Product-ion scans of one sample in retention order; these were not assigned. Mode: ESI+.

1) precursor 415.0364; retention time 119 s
mz	Relative
415.0364	12
373.0802	5
355.1123	3
355.0698	39
344.9761	60
326.9657	2
303.0194	3
285.0092	19
268.9776	3
119.0859	7
109.0684	2
93.0371	2
91.0579	100
73.0476	20

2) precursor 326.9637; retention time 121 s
mz	Relative
226.0350	100
118.9834	94
109.5937	99
63.9174	91
53.7076	86

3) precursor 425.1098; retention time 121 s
mz	Relative
425.1075	100
385.1707	54
232.0001	56
94.9182	54
87.9335	57
83.8839	43
70.9272	46
62.9724	53
55.9183	45

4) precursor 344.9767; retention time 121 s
mz	Relative
344.9759	39
340.7941	30
303.0557	55
287.0058	47
268.9785	45
261.0301	100
56.9575	19

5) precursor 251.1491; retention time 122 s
mz	Relative
209.1030	19
169.0349	4
167.0555	100
149.0448	11
135.0806	4
78.9981	2
75.0448	2

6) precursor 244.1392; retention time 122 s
mz	Relative
228.0406	17
226.0620	8
203.9872	3
196.9464	3
184.0828	4
179.0763	64
161.0658	71
160.0453	32
142.0350	55
138.8357	3
137.0296	65
127.0163	3
119.0192	100
101.0090	7
83.9715	3
60.0632	3

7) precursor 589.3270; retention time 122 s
mz	Relative
472.3979	21
315.7227	18
171.1692	19
68.9167	17
66.0588	13
59.0612	100

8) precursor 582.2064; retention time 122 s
mz	Relative
427.8746	87
407.9434	94
366.3054	95
225.0431	100
131.0226	78
51.9002	82

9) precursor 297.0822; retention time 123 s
mz	Relative
290.2322	3
283.0302	100
281.0500	30
268.7081	3
266.9987	21
265.0200	4
225.0429	12
175.8812	3
91.0580	27
88.0014	2
73.0476	10
54.9289	2

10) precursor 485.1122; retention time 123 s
mz	Relative
485.1139	100
400.9906	13
363.7407	11
201.2389	13
141.8650	11
133.8671	10

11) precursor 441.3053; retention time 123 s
mz	Relative
441.3053	19
436.8601	6
418.0264	5
407.3981	5
361.2780	14
286.3247	5
179.8069	5
175.0452	100
69.8906	4
51.0342	3

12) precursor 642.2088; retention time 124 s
mz	Relative
511.4639	100
469.2823	82
294.1817	87
262.1028	77
175.9728	77
131.0117	84

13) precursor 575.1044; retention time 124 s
mz	Relative
550.0471	100
291.9766	86
116.0254	66
104.8941	70
79.0191	67

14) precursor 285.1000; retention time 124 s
mz	Relative
268.9782	12
229.0197	8
229.0003	5
227.0404	62
227.0212	16
225.0621	27
225.0426	100
153.0111	3
103.8603	3
57.0708	5

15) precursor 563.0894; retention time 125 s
mz	Relative
563.0859	100
132.1604	47
130.8669	58
97.1059	45
80.9329	41

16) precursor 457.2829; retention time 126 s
mz	Relative
359.2481	100
341.2361	83
276.1098	51
221.0378	45
216.2578	47
166.9957	44
150.9843	49
79.9362	35

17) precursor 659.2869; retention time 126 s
mz	Relative
659.2811	100
620.4183	68
529.0135	61
259.7812	58
51.9330	49

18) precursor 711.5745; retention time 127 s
mz	Relative
381.2967	100
353.2671	83
339.9479	37
148.8495	31

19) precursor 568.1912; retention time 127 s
mz	Relative
396.1392	39
355.8440	35
302.9504	35
299.0614	100
237.0785	62
203.2295	34
145.0865	35
96.1209	39
91.0580	66
54.9629	29

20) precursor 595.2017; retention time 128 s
mz	Relative
357.0692	2
299.0617	5
167.0554	2
91.0580	4
59.0613	100

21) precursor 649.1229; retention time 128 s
mz	Relative
464.8244	100
310.8173	75
294.2076	82
146.7629	81
82.2051	71
75.8016	73
60.5545	64
60.2495	65
56.7000	56
52.6506	67

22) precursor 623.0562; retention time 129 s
mz	Relative
224.7099	77
219.9447	100
182.7601	85
124.8804	85
117.9489	78
112.2660	79
97.3784	83
92.6574	75
80.6195	79

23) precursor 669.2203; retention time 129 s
mz	Relative
580.8264	3
542.1357	3
520.5303	3
59.0613	100
56.0453	3

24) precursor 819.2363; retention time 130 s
mz	Relative
746.0213	26
640.9515	24
379.8863	26
209.8002	20
176.0639	21
160.9890	26
80.0067	18
70.0468	20
59.0612	100

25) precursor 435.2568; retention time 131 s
mz	Relative
431.4423	100
226.0265	87
215.0955	77
138.8930	85
89.9551	89
56.0036	72

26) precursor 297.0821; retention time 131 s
mz	Relative
283.0302	100
281.0504	28
266.9979	18
265.0198	5
256.2627	5
225.0426	19
218.1645	2
175.0119	2
96.9970	2
91.0579	24
73.0475	8

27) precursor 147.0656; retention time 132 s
mz	Relative
101.0602	77
88.7871	60
84.0814	100
65.5768	64
62.9631	53
57.4895	62
51.4741	58

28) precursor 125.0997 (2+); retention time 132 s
mz	Relative
181.2170	95
120.0198	99
98.4017	91
92.1557	100
64.8332	88
51.9878	67

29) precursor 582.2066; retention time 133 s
mz	Relative
574.6656	100
422.9408	98
401.2949	79
250.7287	74
235.8895	74
81.0961	76

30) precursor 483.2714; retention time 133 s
mz	Relative
483.2701	100
392.3978	23
362.0273	33
325.8671	20
316.3599	21
126.1114	19
91.0578	65

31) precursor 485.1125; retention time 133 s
mz	Relative
485.1126	100
367.5718	48
282.4584	38
265.2458	40
246.6422	46
241.2849	42
127.4213	39
116.5936	44
94.6131	36
59.4055	35
51.6652	27

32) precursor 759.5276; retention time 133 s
mz	Relative
608.4308	39
429.2517	56
331.2146	100
313.2047	80
191.2253	41
182.8190	39
63.0209	34
60.0766	34

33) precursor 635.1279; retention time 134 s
mz	Relative
635.1306	100
505.6862	23
473.7309	20
467.3784	24
422.2991	22
344.8387	25
293.0750	20
167.0266	21
105.9193	21
52.9458	15

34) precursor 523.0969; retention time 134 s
mz	Relative
418.9939	24
359.0282	27
344.9767	5
301.0591	8
300.0645	4
299.0622	8
275.2844	4
240.0947	4
225.0433	7
202.0097	3
175.1604	3
169.0522	6
167.0552	23
91.0580	100
79.0784	3
73.0476	18
53.9169	3

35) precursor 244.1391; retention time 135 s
mz	Relative
228.0413	16
221.1241	6
179.0764	89
161.0657	79
160.0457	34
143.0556	5
142.0348	65
137.0295	67
119.0192	100
101.0092	13

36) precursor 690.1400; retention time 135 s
mz	Relative
677.9316	8
645.6814	7
552.9801	30
536.9489	15
534.9705	100
518.9349	9
460.9518	24
418.9977	8
405.9089	7
329.7324	7
316.2500	7
264.1471	6
239.0939	8
232.7869	6
230.0431	7
225.0426	8
197.9777	7
167.0554	51
105.9670	6
91.0580	47
73.0475	13

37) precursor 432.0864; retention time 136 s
mz	Relative
362.0260	38
361.0233	33
360.0327	25
167.0570	21
93.0391	18
91.0580	100
73.0475	18

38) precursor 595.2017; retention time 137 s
mz	Relative
541.8510	5
520.9113	6
345.0958	5
327.8060	6
239.0934	4
167.0556	20
91.0579	43
86.0109	4
73.0476	8
59.0612	100

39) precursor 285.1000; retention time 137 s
mz	Relative
268.9783	19
227.0404	73
227.0214	11
225.0615	44
225.0427	100

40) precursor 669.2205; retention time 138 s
mz	Relative
91.0578	4
59.0613	100

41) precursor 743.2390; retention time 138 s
mz	Relative
620.1294	4
488.1814	3
382.1921	3
312.9053	3
250.0175	3
236.1510	3
151.0471	3
59.0613	100

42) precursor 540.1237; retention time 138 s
mz	Relative
418.9946	75
400.9897	11
359.0276	12
358.0703	13
299.0625	16
287.0047	14
223.0647	22
174.8756	11
167.0558	23
91.0579	100
73.0474	13

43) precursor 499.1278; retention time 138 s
mz	Relative
499.1292	100
98.9552	23
88.5139	19
56.5605	17
55.8032	19

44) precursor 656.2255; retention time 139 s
mz	Relative
494.3378	91
424.9989	78
278.7433	100
187.8160	89
90.0969	68
73.9024	63

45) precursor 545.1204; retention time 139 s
mz	Relative
459.2829	74
443.0214	100
442.3381	88
305.7110	92
64.0931	60

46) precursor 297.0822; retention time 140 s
mz	Relative
283.0305	100
281.0520	23
267.0003	21
265.0196	6
256.2631	10
241.8410	4
237.0788	12
229.9242	4
225.0430	15
91.0580	28
90.0543	4

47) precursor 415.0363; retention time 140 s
mz	Relative
415.0370	12
355.0694	23
344.9762	65
326.9654	4
285.0088	14
119.0859	5
109.0683	3
91.0579	100
73.0476	23

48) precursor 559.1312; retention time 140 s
mz	Relative
559.1311	100
449.4933	28
364.7427	31
336.8969	33
242.1090	33
61.0083	22

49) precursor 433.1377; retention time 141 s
mz	Relative
427.2033	6
363.0237	17
359.0285	35
346.9749	10
344.9771	25
342.9954	11
167.0552	7
93.0547	7
91.0579	100
82.8910	5
73.0474	17

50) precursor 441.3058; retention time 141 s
mz	Relative
424.8176	15
188.2293	14
175.0452	100
94.9254	13

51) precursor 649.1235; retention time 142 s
mz	Relative
314.1144	100
251.2597	81
247.1968	77
230.8604	98
81.9085	82
63.8892	81

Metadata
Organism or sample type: Homo sapiens
Instrument: Thermo Scientific Q Exactive Orbitrap
Method: lipidomics positive mode
Treatment: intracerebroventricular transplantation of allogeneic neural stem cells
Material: cerebrospinal fluid
Clinical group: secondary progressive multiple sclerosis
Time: 1 month after transplantation
Sample: time group: FU1
Dataset: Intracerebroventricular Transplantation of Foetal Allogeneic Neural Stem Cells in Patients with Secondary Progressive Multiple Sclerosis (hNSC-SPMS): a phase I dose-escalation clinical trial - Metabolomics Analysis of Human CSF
